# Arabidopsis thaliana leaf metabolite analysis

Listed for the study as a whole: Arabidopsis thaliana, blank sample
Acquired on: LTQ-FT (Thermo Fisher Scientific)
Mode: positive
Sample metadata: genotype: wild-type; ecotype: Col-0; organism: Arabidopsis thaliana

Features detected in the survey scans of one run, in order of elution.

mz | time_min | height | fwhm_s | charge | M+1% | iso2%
280.006 | 0.12 | 5.4e3 | 12 | - | - | -
1185.647 | 0.18 | 7.6e3 | 9 | - | - | -
235.181 | 0.20 | 7.2e3 | 23 | - | - | -
1118.726 | 0.20 | 6.5e3 | 12 | - | - | -
810.497 | 0.22 | 6.8e3 | 11 | - | - | -
810.967 | 0.22 | 6.8e3 | 12 | - | - | -
1101.597 | 0.23 | 9.5e3 | 6 | - | - | -
609.245 | 0.23 | 5.2e3 | 8 | - | - | -
609.235 | 0.28 | 4.2e3 | 20 | - | - | -
267.951 | 0.31 | 2.1e4 | 4 | - | - | -
1255.511 | 0.33 | 9.4e3 | 13 | - | - | -
1361.264 | 0.33 | 8.9e3 | 21 | - | - | -
609.397 | 0.36 | 5.1e3 | 8 | - | - | -
265.954 | 0.40 | 2.0e4 | 4 | - | - | -
265.954 | 0.45 | 2.5e4 | 17 | - | - | -
269.948 | 0.48 | 8.8e3 | 28 | - | - | -
819.417 | 0.50 | 9.8e3 | 9 | - | - | -
570.325 | 0.53 | 1.9e4 | 17 | - | - | -
625.276 | 0.53 | 1.3e4 | 35 | - | - | -
811.391 | 0.53 | 1.0e4 | 22 | - | - | -
810.467 | 0.53 | 4.9e3 | 10 | 2 | 118 | -
810.865 | 0.53 | 4.6e3 | 11 | - | - | -
1121.173 | 0.55 | 1.5e4 | 17 | - | - | -
1103.652 | 0.55 | 6.2e3 | 19 | - | - | -
626.345 | 0.59 | 1.1e4 | 30 | - | - | -
307.996 | 0.62 | 6.0e3 | 35 | - | - | -
819.416 | 0.64 | 1.5e4 | 6 | - | - | -
953.428 | 0.64 | 8.9e3 | 8 | - | - | -
1120.670 | 0.66 | 1.6e4 | 12 | 1 | 83 | -
811.390 | 0.69 | 9.5e3 | 43 | - | - | -
810.361 | 0.69 | 5.5e3 | 10 | - | - | -
1125.630 | 0.71 | 5.7e3 | 7 | - | - | -
267.951 | 0.74 | 2.3e4 | 14 | - | - | -
811.474 | 0.74 | 4.2e3 | 6 | - | - | -
311.995 | 0.76 | 2.7e4 | 12 | - | - | -
570.828 | 0.76 | 8.0e3 | 6 | - | - | -
265.954 | 0.78 | 2.1e4 | 19 | - | - | -
810.468 | 0.78 | 5.2e3 | 10 | - | - | -
609.310 | 0.78 | 4.1e3 | 4 | - | - | -
608.277 | 0.80 | 6.4e3 | 11 | - | - | -
307.996 | 0.80 | 5.0e3 | 6 | - | - | -
1142.657 | 0.81 | 6.6e3 | 7 | - | - | -
224.946 | 0.83 | 4.6e3 | 6 | - | - | -
1120.669 | 0.87 | 1.5e4 | 9 | - | - | -
1118.722 | 0.87 | 1.2e4 | 20 | - | - | -
1361.262 | 0.87 | 1.2e4 | 30 | - | - | -
1103.650 | 0.95 | 8.6e3 | 7 | - | - | -
1139.598 | 0.95 | 7.9e3 | 14 | 1 | 59 | -
309.993 | 0.97 | 5.5e3 | 29 | - | - | -
1121.174 | 0.98 | 1.2e4 | 5 | - | - | -
235.181 | 0.98 | 7.3e3 | 24 | - | - | -
810.367 | 0.98 | 5.8e3 | 15 | 2 | 73 | -
609.311 | 0.98 | 4.9e3 | 14 | - | - | -
1124.628 | 0.98 | 4.2e3 | 15 | - | - | -
307.996 | 1.00 | 4.9e3 | 14 | - | - | -
810.359 | 1.03 | 4.3e3 | 16 | 2 | 98 | -
810.341 | 1.03 | 2.3e3 | 7 | - | - | -
1361.763 | 1.04 | 7.2e3 | 9 | - | - | -
809.410 | 1.04 | 5.4e3 | 11 | - | - | -
1142.662 | 1.06 | 9.6e3 | 13 | - | - | -
267.951 | 1.08 | 2.1e4 | 12 | - | - | -
570.827 | 1.09 | 1.5e4 | 21 | - | - | -
647.237 | 1.09 | 7.5e3 | 24 | - | - | -
224.945 | 1.11 | 6.9e3 | 10 | - | - | -
553.605 | 1.11 | 4.2e3 | 8 | - | - | -
953.424 | 1.12 | 7.7e3 | 6 | - | - | -
609.248 | 1.14 | 5.4e3 | 11 | - | - | -
311.995 | 1.16 | 2.4e4 | 7 | - | - | -
267.951 | 1.16 | 2.1e4 | 17 | - | - | -
265.955 | 1.16 | 1.7e4 | 14 | - | - | -
265.954 | 1.19 | 2.3e4 | 31 | - | - | -
267.952 | 1.19 | 1.6e4 | 4 | - | - | -
269.948 | 1.19 | 8.5e3 | 22 | - | - | -
819.415 | 1.20 | 1.0e4 | 5 | - | - | -
1255.508 | 1.20 | 6.7e3 | 11 | - | - | -
626.344 | 1.25 | 7.5e3 | 27 | - | - | -
1123.625 | 1.25 | 7.1e3 | 10 | - | - | -
307.996 | 1.27 | 5.3e3 | 9 | - | - | -
812.423 | 1.28 | 1.3e4 | 42 | - | - | -
1118.723 | 1.32 | 1.4e4 | 17 | - | - | -
1121.171 | 1.36 | 1.5e4 | 8 | - | - | -
819.414 | 1.36 | 8.8e3 | 4 | - | - | -
1103.650 | 1.40 | 5.7e3 | 22 | - | - | -
811.388 | 1.42 | 1.1e4 | 16 | - | - | -
1124.627 | 1.45 | 9.3e3 | 10 | - | - | -
309.992 | 1.45 | 5.5e3 | 6 | - | - | -
811.891 | 1.46 | 7.1e3 | 9 | - | - | -
1185.649 | 1.49 | 1.1e4 | 18 | - | - | -
553.931 | 1.55 | 1.4e4 | 23 | - | - | -
1121.173 | 1.56 | 1.4e4 | 19 | - | - | -
626.345 | 1.57 | 8.4e3 | 15 | - | - | -
1123.623 | 1.57 | 4.7e3 | 10 | - | - | -
265.954 | 1.59 | 2.4e4 | 10 | - | - | -
1139.688 | 1.59 | 6.2e3 | 9 | - | - | -
311.996 | 1.62 | 2.5e4 | 13 | - | - | -
570.827 | 1.62 | 1.4e4 | 11 | - | - | -
269.948 | 1.62 | 9.0e3 | 17 | - | - | -
1255.508 | 1.62 | 8.7e3 | 15 | - | - | -
235.181 | 1.62 | 8.4e3 | 16 | - | - | -
265.954 | 1.65 | 1.8e4 | 6 | - | - | -
953.436 | 1.67 | 1.4e4 | 21 | - | - | -
222.948 | 1.67 | 7.7e3 | 7 | - | - | -
680.345 | 1.68 | 8.4e3 | 4 | - | - | -
1186.652 | 1.68 | 7.4e3 | 9 | - | - | -
1101.885 | 1.68 | 5.6e3 | 9 | - | - | -
816.984 | 1.70 | 5.7e3 | 12 | - | - | -
311.001 | 1.72 | 1.5e4 | 8 | - | - | -
609.246 | 1.72 | 4.3e3 | 7 | - | - | -
810.363 | 1.72 | 4.0e3 | 4 | - | - | -
311.995 | 1.73 | 2.9e4 | 24 | - | - | -
267.951 | 1.73 | 2.6e4 | 13 | - | - | -
224.945 | 1.73 | 6.5e3 | 5 | - | - | -
265.954 | 1.74 | 2.5e4 | 6 | - | - | -
1120.670 | 1.81 | 9.5e3 | 25 | - | - | -
1118.721 | 1.81 | 9.3e3 | 15 | - | - | -
1103.651 | 1.85 | 6.8e3 | 4 | - | - | -
1102.648 | 1.92 | 1.9e4 | 51 | - | - | -
811.387 | 1.92 | 8.4e3 | 17 | - | - | -
267.951 | 1.93 | 2.2e4 | 5 | - | - | -
610.269 | 1.95 | 1.5e4 | 9 | - | - | -
810.891 | 1.96 | 2.7e4 | 14 | - | - | -
810.372 | 1.96 | 7.9e3 | 14 | - | - | -
625.277 | 2.00 | 1.3e4 | 10 | - | - | -
680.350 | 2.00 | 9.3e3 | 10 | - | - | -
609.353 | 2.00 | 3.3e3 | 9 | - | - | -
1118.725 | 2.01 | 1.2e4 | 11 | - | - | -
307.996 | 2.01 | 6.9e3 | 8 | - | - | -
609.234 | 2.01 | 5.5e3 | 9 | - | - | -
570.326 | 2.06 | 1.9e4 | 6 | - | - | -
224.945 | 2.06 | 5.8e3 | 9 | - | - | -
554.266 | 2.06 | 5.1e3 | 6 | - | - | -
311.001 | 2.07 | 1.0e4 | 6 | - | - | -
1120.676 | 2.07 | 7.1e3 | 6 | - | - | -
553.596 | 2.09 | 3.7e4 | 32 | - | - | -
608.268 | 2.09 | 1.9e4 | 48 | - | - | -
810.361 | 2.09 | 7.1e3 | 5 | - | - | -
312.998 | 2.09 | 5.0e3 | 6 | - | - | -
819.418 | 2.10 | 7.5e3 | 6 | - | - | -
1255.512 | 2.10 | 6.7e3 | 6 | - | - | -
612.292 | 2.10 | 4.8e3 | 6 | - | - | -
810.338 | 2.10 | 3.5e3 | 6 | - | - | -
609.328 | 2.10 | 3.1e3 | 6 | - | - | -
1361.263 | 2.14 | 1.3e4 | 7 | - | - | -
308.003 | 2.14 | 1.2e4 | 6 | - | - | -
821.908 | 2.14 | 1.1e4 | 5 | - | - | -
267.952 | 2.17 | 9.2e3 | 11 | - | - | -
1139.599 | 2.17 | 8.3e3 | 17 | - | - | -
1121.675 | 2.18 | 1.2e4 | 13 | - | - | -
311.997 | 2.21 | 5.0e3 | 7 | - | - | -
830.393 | 2.23 | 1.4e4 | 22 | - | - | -
625.277 | 2.25 | 1.3e4 | 8 | - | - | -
810.466 | 2.26 | 7.7e3 | 8 | 2 | 85 | -
1142.661 | 2.26 | 7.7e3 | 6 | - | - | -
1185.650 | 2.26 | 7.6e3 | 19 | - | - | -
1140.603 | 2.26 | 5.6e3 | 15 | - | - | -
265.954 | 2.27 | 2.8e4 | 25 | - | - | -
269.948 | 2.27 | 8.6e3 | 17 | - | - | -
267.951 | 2.29 | 2.2e4 | 15 | - | - | -
808.406 | 2.29 | 1.2e4 | 12 | - | - | -
311.001 | 2.29 | 1.1e4 | 12 | - | - | -
953.423 | 2.35 | 1.8e4 | 4 | - | - | -
609.310 | 2.35 | 7.1e3 | 12 | - | - | -
309.993 | 2.40 | 6.7e3 | 56 | - | - | -
1121.173 | 2.43 | 1.4e4 | 33 | - | - | -
265.954 | 2.45 | 2.1e4 | 15 | - | - | -
811.892 | 2.45 | 9.0e3 | 9 | - | - | -
1361.263 | 2.48 | 1.3e4 | 8 | - | - | -
1103.652 | 2.48 | 1.2e4 | 10 | - | - | -
810.971 | 2.48 | 1.0e4 | 7 | - | - | -
808.407 | 2.51 | 1.7e4 | 10 | - | - | -
553.930 | 2.54 | 1.7e4 | 34 | - | - | -
830.393 | 2.54 | 1.4e4 | 20 | - | - | -
626.344 | 2.54 | 9.8e3 | 10 | - | - | -
608.268 | 2.57 | 1.7e4 | 14 | - | - | -
610.269 | 2.57 | 1.1e4 | 17 | - | - | -
1118.723 | 2.58 | 1.9e4 | 5 | - | - | -
267.951 | 2.61 | 2.3e4 | 8 | - | - | -
1121.173 | 2.61 | 1.6e4 | 3 | 2 | 160 | -
1140.602 | 2.61 | 6.9e3 | 6 | - | - | -
269.948 | 2.63 | 7.9e3 | 11 | - | - | -
265.954 | 2.70 | 1.8e4 | 8 | - | - | -
1142.660 | 2.70 | 8.2e3 | 8 | - | - | -
810.887 | 2.71 | 1.6e4 | 6 | - | - | -
1140.695 | 2.71 | 5.6e3 | 8 | - | - | -
309.004 | 2.72 | 9.7e3 | 8 | - | - | -
553.273 | 2.79 | 2.1e4 | 7 | - | - | -
609.311 | 2.79 | 6.9e3 | 14 | - | - | -
609.244 | 2.86 | 7.7e3 | 9 | - | - | -
610.268 | 2.89 | 1.1e4 | 18 | - | - | -
1139.595 | 2.89 | 9.6e3 | 7 | 1 | 73 | -
1103.654 | 2.89 | 7.7e3 | 20 | - | - | -
810.340 | 2.92 | 5.1e3 | 13 | - | - | -
265.954 | 2.93 | 2.5e4 | 13 | - | - | -
311.001 | 2.93 | 1.1e4 | 13 | - | - | -
307.996 | 2.98 | 6.3e3 | 18 | - | - | -
311.996 | 2.99 | 2.7e4 | 8 | - | - | -
309.004 | 2.99 | 1.2e4 | 26 | - | - | -
810.970 | 2.99 | 5.1e3 | 10 | - | - | -
607.249 | 2.99 | 3.6e3 | 9 | - | - | -
570.326 | 3.03 | 1.9e4 | 8 | - | - | -
269.948 | 3.03 | 8.6e3 | 24 | - | - | -
1185.654 | 3.03 | 7.0e3 | 8 | - | - | -
224.945 | 3.03 | 5.7e3 | 10 | - | - | -
553.583 | 3.05 | 3.9e3 | 6 | - | - | -
1101.794 | 3.05 | 3.6e3 | 8 | - | - | -
811.483 | 3.05 | 3.4e3 | 9 | - | - | -
1120.673 | 3.06 | 9.4e3 | 8 | 1 | 88 | -
609.265 | 3.08 | 3.5e4 | 15 | - | - | -
311.995 | 3.08 | 2.6e4 | 7 | - | - | -
265.954 | 3.08 | 2.5e4 | 3 | - | - | -
310.001 | 3.08 | 1.5e4 | 10 | - | - | -
609.313 | 3.08 | 6.5e3 | 6 | - | - | -
1002.396 | 3.08 | 6.4e3 | 8 | - | - | -
1126.693 | 3.08 | 5.3e3 | 8 | - | - | -
625.277 | 3.09 | 1.3e4 | 11 | - | - | -
810.466 | 3.11 | 6.4e3 | 7 | - | - | -
609.327 | 3.11 | 4.7e3 | 8 | - | - | -
313.992 | 3.11 | 4.2e3 | 9 | - | - | -
810.388 | 3.12 | 2.9e4 | 33 | - | - | -
608.269 | 3.12 | 1.9e4 | 31 | - | - | -
553.931 | 3.12 | 1.6e4 | 27 | - | - | -
235.181 | 3.12 | 7.0e3 | 19 | - | - | -
810.360 | 3.14 | 7.2e3 | 9 | - | - | -
609.162 | 3.14 | 5.7e3 | 9 | - | - | -
222.948 | 3.15 | 6.6e3 | 15 | - | - | -
821.409 | 3.17 | 5.7e3 | 9 | - | - | -
309.993 | 3.17 | 5.5e3 | 10 | - | - | -
1139.599 | 3.20 | 8.5e3 | 23 | - | - | -
311.995 | 3.23 | 2.6e4 | 14 | - | - | -
267.951 | 3.23 | 2.2e4 | 10 | - | - | -
1102.649 | 3.23 | 2.1e4 | 6 | - | - | -
570.828 | 3.23 | 1.6e4 | 11 | - | - | -
1118.725 | 3.25 | 1.5e4 | 5 | - | - | -
1121.174 | 3.26 | 1.7e4 | 8 | - | - | -
609.247 | 3.26 | 1.1e4 | 7 | - | - | -
810.365 | 3.26 | 9.2e3 | 5 | - | - | -
1123.624 | 3.26 | 9.1e3 | 8 | - | - | -
812.423 | 3.30 | 1.7e4 | 62 | - | - | -
830.392 | 3.30 | 1.2e4 | 7 | - | - | -
1123.625 | 3.40 | 8.3e3 | 21 | - | - | -
1361.262 | 3.42 | 1.6e4 | 9 | - | - | -
267.951 | 3.43 | 1.8e4 | 6 | - | - | -
810.889 | 3.48 | 2.5e4 | 44 | - | - | -
265.954 | 3.48 | 2.1e4 | 7 | - | - | -
608.269 | 3.48 | 1.7e4 | 28 | - | - | -
553.931 | 3.48 | 1.5e4 | 33 | - | - | -
811.390 | 3.48 | 1.0e4 | 39 | - | - | -
812.422 | 3.50 | 1.5e4 | 28 | - | - | -
819.416 | 3.51 | 1.3e4 | 21 | - | - | -
625.277 | 3.53 | 1.4e4 | 6 | - | - | -
309.004 | 3.53 | 1.2e4 | 15 | - | - | -
1121.174 | 3.54 | 1.7e4 | 7 | - | - | -
1103.653 | 3.54 | 6.6e3 | 8 | - | - | -
830.394 | 3.65 | 1.5e4 | 18 | - | - | -
1256.515 | 3.68 | 8.1e3 | 10 | - | - | -
1121.673 | 3.70 | 1.7e4 | 14 | - | - | -
610.267 | 3.70 | 8.4e3 | 21 | - | - | -
810.362 | 3.70 | 5.4e3 | 9 | 2 | 69 | -
647.238 | 3.71 | 1.3e4 | 5 | - | - | -
1142.660 | 3.71 | 9.6e3 | 13 | - | - | -
680.351 | 3.73 | 5.2e3 | 7 | - | - | -
265.954 | 3.75 | 2.2e4 | 13 | - | - | -
311.001 | 3.76 | 1.1e4 | 39 | - | - | -
1139.597 | 3.76 | 6.7e3 | 15 | - | - | -
267.951 | 3.78 | 2.3e4 | 15 | - | - | -
235.181 | 3.79 | 8.2e3 | 10 | - | - | -
626.346 | 3.84 | 8.2e3 | 11 | - | - | -
265.954 | 3.85 | 2.1e4 | 6 | - | - | -
267.953 | 3.85 | 4.7e3 | 7 | - | - | -
570.326 | 3.87 | 1.6e4 | 15 | - | - | -
1121.171 | 3.92 | 2.0e4 | 19 | - | - | -
810.466 | 3.92 | 7.1e3 | 7 | - | - | -
810.367 | 3.93 | 6.3e3 | 7 | - | - | -
953.433 | 4.01 | 1.4e4 | 11 | - | - | -
1185.647 | 4.04 | 1.1e4 | 13 | - | - | -
1139.596 | 4.04 | 8.8e3 | 7 | - | - | -
1361.262 | 4.04 | 7.0e3 | 7 | 2 | 106 | -
1124.628 | 4.04 | 6.2e3 | 7 | - | - | -
1118.722 | 4.06 | 1.6e4 | 38 | - | - | -
1104.706 | 4.07 | 3.2e4 | 6 | - | - | -
830.392 | 4.07 | 1.4e4 | 8 | - | - | -
1103.651 | 4.07 | 5.6e3 | 9 | - | - | -
1101.798 | 4.09 | 1.3e4 | 4 | - | - | -
1142.656 | 4.09 | 1.1e4 | 5 | - | - | -
953.438 | 4.15 | 1.8e4 | 4 | - | - | -
311.995 | 4.21 | 2.9e4 | 23 | - | - | -
267.951 | 4.21 | 2.2e4 | 7 | - | - | -
224.945 | 4.21 | 7.4e3 | 10 | - | - | -
1255.510 | 4.21 | 6.6e3 | 10 | - | - | -
609.310 | 4.21 | 5.0e3 | 8 | - | - | -
819.418 | 4.24 | 1.0e4 | 13 | - | - | -
1142.662 | 4.24 | 8.2e3 | 10 | - | - | -
307.996 | 4.24 | 7.2e3 | 13 | - | - | -
309.993 | 4.25 | 4.9e3 | 11 | - | - | -
269.948 | 4.27 | 8.8e3 | 18 | - | - | -
235.181 | 4.27 | 8.3e3 | 10 | - | - | -
609.247 | 4.27 | 5.9e3 | 16 | - | - | -
1139.600 | 4.29 | 8.3e3 | 18 | - | - | -
811.894 | 4.29 | 4.8e3 | 7 | - | - | -
267.951 | 4.30 | 2.3e4 | 13 | - | - | -
570.326 | 4.30 | 2.0e4 | 12 | 2 | 63 | -
625.276 | 4.30 | 1.2e4 | 21 | - | - | -
311.001 | 4.30 | 1.2e4 | 13 | - | - | -
626.345 | 4.30 | 8.6e3 | 11 | - | - | -
609.251 | 4.30 | 7.1e3 | 14 | - | - | -
680.349 | 4.30 | 6.2e3 | 9 | - | - | -
1103.654 | 4.30 | 6.0e3 | 10 | - | - | -
1101.793 | 4.33 | 3.4e3 | 9 | - | - | -
311.996 | 4.35 | 2.5e4 | 6 | - | - | -
1361.263 | 4.38 | 9.8e3 | 17 | - | - | -
1101.553 | 4.38 | 6.6e3 | 7 | - | - | -
265.954 | 4.39 | 1.7e4 | 9 | - | - | -
609.265 | 4.46 | 3.9e4 | 5 | - | - | -
553.931 | 4.46 | 1.5e4 | 19 | - | - | -
570.828 | 4.49 | 1.5e4 | 8 | - | - | -
830.393 | 4.49 | 9.4e3 | 7 | - | - | -
609.215 | 4.49 | 8.3e3 | 5 | - | - | -
1126.689 | 4.49 | 8.0e3 | 8 | - | - | -
819.417 | 4.52 | 1.1e4 | 7 | - | - | -
1185.651 | 4.52 | 9.9e3 | 5 | - | - | -
1140.602 | 4.52 | 6.4e3 | 22 | - | - | -
1101.596 | 4.52 | 6.1e3 | 6 | - | - | -
1121.672 | 4.54 | 9.8e3 | 8 | - | - | -
810.361 | 4.54 | 5.9e3 | 7 | - | - | -
570.326 | 4.55 | 2.0e4 | 7 | - | - | -
265.954 | 4.55 | 1.9e4 | 6 | - | - | -
810.368 | 4.55 | 5.5e3 | 7 | - | - | -
267.951 | 4.65 | 2.1e4 | 5 | - | - | -
1361.261 | 4.66 | 1.2e4 | 5 | - | - | -
609.245 | 4.66 | 5.3e3 | 5 | - | - | -
818.914 | 4.68 | 2.2e4 | 117 | - | - | -
812.423 | 4.71 | 1.3e4 | 20 | - | - | -
1120.671 | 4.71 | 1.2e4 | 4 | - | - | -
311.995 | 4.72 | 2.6e4 | 9 | - | - | -
265.954 | 4.72 | 2.3e4 | 5 | - | - | -
570.827 | 4.72 | 1.3e4 | 12 | - | - | -
311.995 | 4.77 | 2.4e4 | 8 | - | - | -
267.951 | 4.77 | 2.2e4 | 5 | - | - | -
310.000 | 4.77 | 1.3e4 | 8 | - | - | -
224.945 | 4.79 | 8.0e3 | 8 | - | - | -
280.006 | 4.79 | 6.3e3 | 7 | - | - | -
265.954 | 4.82 | 2.2e4 | 11 | - | - | -
1139.598 | 4.82 | 5.5e3 | 7 | - | - | -
1121.174 | 4.86 | 1.9e4 | 11 | - | - | -
819.416 | 4.86 | 1.0e4 | 16 | - | - | -
1185.648 | 4.86 | 9.6e3 | 9 | - | - | -
1255.512 | 4.86 | 8.2e3 | 5 | - | - | -
1103.652 | 4.86 | 7.5e3 | 9 | - | - | -
810.361 | 4.86 | 6.5e3 | 14 | 2 | 78 | -
814.990 | 4.89 | 7.6e3 | 11 | - | - | -
267.951 | 4.92 | 1.9e4 | 5 | - | - | -
808.407 | 4.94 | 1.5e4 | 59 | - | - | -
609.312 | 4.96 | 5.6e3 | 17 | - | - | -
432.746 | 5.11 | 3.6e4 | 7 | - | - | -
684.631 | 5.11 | 2.8e4 | 6 | - | - | -
516.708 | 5.11 | 2.5e4 | 6 | - | - | -
466.735 | 5.11 | 2.1e4 | 9 | - | - | -
736.602 | 5.11 | 2.0e4 | 5 | - | - | -
394.790 | 5.11 | 1.9e4 | 5 | - | - | -
310.829 | 5.11 | 1.9e4 | 4 | - | - | -
858.519 | 5.11 | 1.7e4 | 5 | - | - | -
686.629 | 5.11 | 1.3e4 | 5 | - | - | -
344.817 | 5.11 | 1.1e4 | 7 | - | - | -
296.813 | 5.13 | 2.4e4 | 9 | - | - | -
382.773 | 5.13 | 2.1e4 | 9 | - | - | -
212.852 | 5.13 | 1.9e4 | 6 | - | - | -
600.669 | 5.13 | 1.5e4 | 6 | - | - | -
518.706 | 5.13 | 1.4e4 | 5 | - | - | -
716.621 | 5.14 | 2.8e4 | 6 | - | - | -
768.592 | 5.14 | 2.6e4 | 5 | - | - | -
206.885 | 5.14 | 2.1e4 | 5 | - | - | -
884.543 | 5.16 | 3.0e4 | 5 | - | - | -
594.703 | 5.16 | 2.7e4 | 4 | - | - | -
632.659 | 5.16 | 2.5e4 | 7 | - | - | -
634.657 | 5.16 | 1.6e4 | 5 | - | - | -
890.511 | 5.16 | 1.3e4 | 5 | - | - | -
548.698 | 5.17 | 2.8e4 | 7 | - | - | -
800.583 | 5.17 | 2.2e4 | 8 | - | - | -
460.769 | 5.19 | 3.1e4 | 6 | - | - | -
206.886 | 5.20 | 3.1e4 | 6 | - | - | -
544.730 | 5.20 | 2.9e4 | 9 | - | - | -
376.807 | 5.20 | 2.4e4 | 6 | - | - | -
626.693 | 5.20 | 1.8e4 | 6 | - | - | -
287.164 | 5.20 | 1.3e4 | 14 | - | - | -
280.819 | 5.22 | 3.8e4 | 5 | - | - | -
534.701 | 5.22 | 3.7e4 | 4 | - | - | -
860.519 | 5.22 | 1.3e4 | 8 | - | - | -
953.434 | 5.25 | 2.4e4 | 9 | - | - | -
222.029 | 5.31 | 3.5e4 | 5 | - | - | -
235.181 | 5.32 | 3.7e4 | 8 | - | - | -
249.206 | 5.35 | 2.5e4 | 5 | - | - | -
938.865 | 5.37 | 2.0e4 | 31 | - | - | -
258.111 | 5.38 | 3.5e4 | 4 | - | - | -
643.587 | 5.38 | 2.5e4 | 12 | 1 | 38 | -
249.206 | 5.41 | 2.9e4 | 14 | - | - | -
279.048 | 5.44 | 1.0e4 | 7 | - | - | -
937.862 | 5.46 | 3.0e4 | 38 | - | - | -
380.032 | 5.49 | 1.5e4 | 12 | - | - | -
811.418 | 5.51 | 1.6e4 | 15 | - | - | -
504.156 | 5.51 | 1.2e4 | 6 | - | - | -
